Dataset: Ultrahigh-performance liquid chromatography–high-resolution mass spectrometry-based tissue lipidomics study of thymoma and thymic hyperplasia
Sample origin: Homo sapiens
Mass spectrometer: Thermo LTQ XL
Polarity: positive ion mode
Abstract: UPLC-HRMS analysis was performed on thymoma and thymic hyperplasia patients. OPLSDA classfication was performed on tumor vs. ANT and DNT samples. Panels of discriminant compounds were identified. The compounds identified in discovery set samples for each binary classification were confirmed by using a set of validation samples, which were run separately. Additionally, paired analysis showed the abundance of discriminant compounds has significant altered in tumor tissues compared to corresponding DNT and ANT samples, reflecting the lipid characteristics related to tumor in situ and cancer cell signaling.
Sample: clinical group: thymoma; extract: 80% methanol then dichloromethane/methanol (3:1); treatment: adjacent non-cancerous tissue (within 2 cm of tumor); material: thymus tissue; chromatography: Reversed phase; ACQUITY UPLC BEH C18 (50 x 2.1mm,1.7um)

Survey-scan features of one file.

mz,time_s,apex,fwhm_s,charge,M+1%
284.170,641,1.2e3,7,-,-
315.394,641,1.1e3,22,-,-
177.030,641,1.1e3,8,-,-
184.180,643,2.8e3,22,-,-
166.107,643,2.0e3,26,-,-
909.255,643,1.8e3,21,-,-
634.621,643,1.5e3,11,-,-
114.110,643,1.5e3,37,-,-
131.081,643,1.3e3,19,-,-
606.590,643,1.3e3,24,-,-
190.792,643,1.2e3,15,-,-
198.638,645,3.7e3,37,-,-
429.285,645,2.1e3,22,-,-
198.123,645,1.5e3,13,-,-
189.086,645,1.4e3,24,-,-
273.493,646,3.5e3,8,-,-
686.199,646,1.5e3,14,-,-
132.112,646,1.3e3,23,-,-
294.206,647,2.0e3,23,-,-
177.102,647,1.6e3,48,-,-
159.112,647,1.6e3,34,-,-
196.672,647,1.1e3,16,-,-
157.133,648,2.9e3,22,-,-
287.073,649,1.7e3,42,-,-
654.563,649,1.6e3,58,-,-
137.107,649,1.4e3,56,-,-
389.395,649,1.4e3,34,-,-
383.398,649,1.1e3,8,-,-
218.211,651,3.5e3,37,-,-
393.289,651,1.6e3,73,-,-
256.180,651,1.5e3,120,-,-
182.117,651,1.4e3,42,-,-
216.159,651,1.2e3,8,-,-
185.128,651,1.1e3,15,-,-
794.550,652,2.4e3,28,-,-
101.107,652,1.4e3,20,-,-
641.624,652,1.4e3,23,-,-
736.539,652,1.4e3,18,-,-
302.232,652,1.3e3,13,-,-
177.030,652,1.3e3,9,-,-
514.954,652,1.1e3,8,-,-
136.075,653,1.4e3,33,-,-
137.070,654,2.5e3,7,-,-
131.162,654,1.6e3,37,-,-
118.087,654,1.5e3,23,-,-
128.106,654,1.4e3,39,-,-
155.081,654,1.4e3,30,-,-
315.390,654,1.3e3,20,-,-
259.965,654,1.3e3,29,-,-
202.086,654,1.3e3,8,-,-
145.096,654,1.1e3,10,-,-
185.172,654,1.1e3,9,-,-
209.023,655,1.6e3,37,-,-
167.081,655,1.5e3,33,-,-
198.647,655,1.5e3,10,-,-
634.450,656,1.6e3,46,-,-
468.387,656,1.2e3,10,-,-
601.521,656,1.1e3,16,-,-
398.230,656,1.1e3,6,-,-
177.008,657,1.5e3,10,-,-
162.148,657,1.2e3,9,-,-
495.567,657,1.1e3,19,-,-
196.748,659,4.3e3,6,-,-
476.304,659,1.3e3,7,-,-
225.148,659,1.2e3,18,-,-
198.634,660,1.7e3,13,-,-
426.996,660,1.2e3,9,-,-
230.138,660,1.1e3,8,-,-
158.165,660,1.1e3,18,-,-
160.133,661,1.9e3,69,-,-
312.929,661,1.8e3,44,-,-
305.303,661,1.4e3,32,-,-
332.330,661,1.1e3,34,-,-
117.146,662,3.0e3,22,-,-
250.971,662,2.9e3,16,-,-
174.163,662,1.8e3,15,-,-
315.394,662,1.3e3,7,-,-
432.278,662,1.3e3,21,-,-
140.081,662,1.2e3,10,-,-
237.096,662,1.2e3,41,-,-
120.055,662,1.2e3,8,-,-
158.117,663,4.8e3,69,-,-
198.641,663,3.4e3,45,-,-
223.075,663,2.2e3,21,-,-
204.122,663,1.2e3,13,-,-
190.107,664,1.2e3,17,-,-
417.375,664,1.2e3,33,-,-
157.097,664,1.1e3,9,-,-
106.991,664,1.1e3,13,-,-
614.595,665,2.0e3,52,-,-
618.165,665,2.0e3,28,-,-
178.158,665,1.9e3,27,-,-
624.233,665,1.9e3,46,-,-
965.886,665,1.7e3,7,-,-
429.412,665,1.5e3,18,-,-
202.107,665,1.4e3,24,-,-
1142.282,665,1.2e3,15,-,-
198.643,667,2.3e3,16,-,-
429.282,667,2.2e3,31,-,-
184.133,667,1.4e3,34,-,-
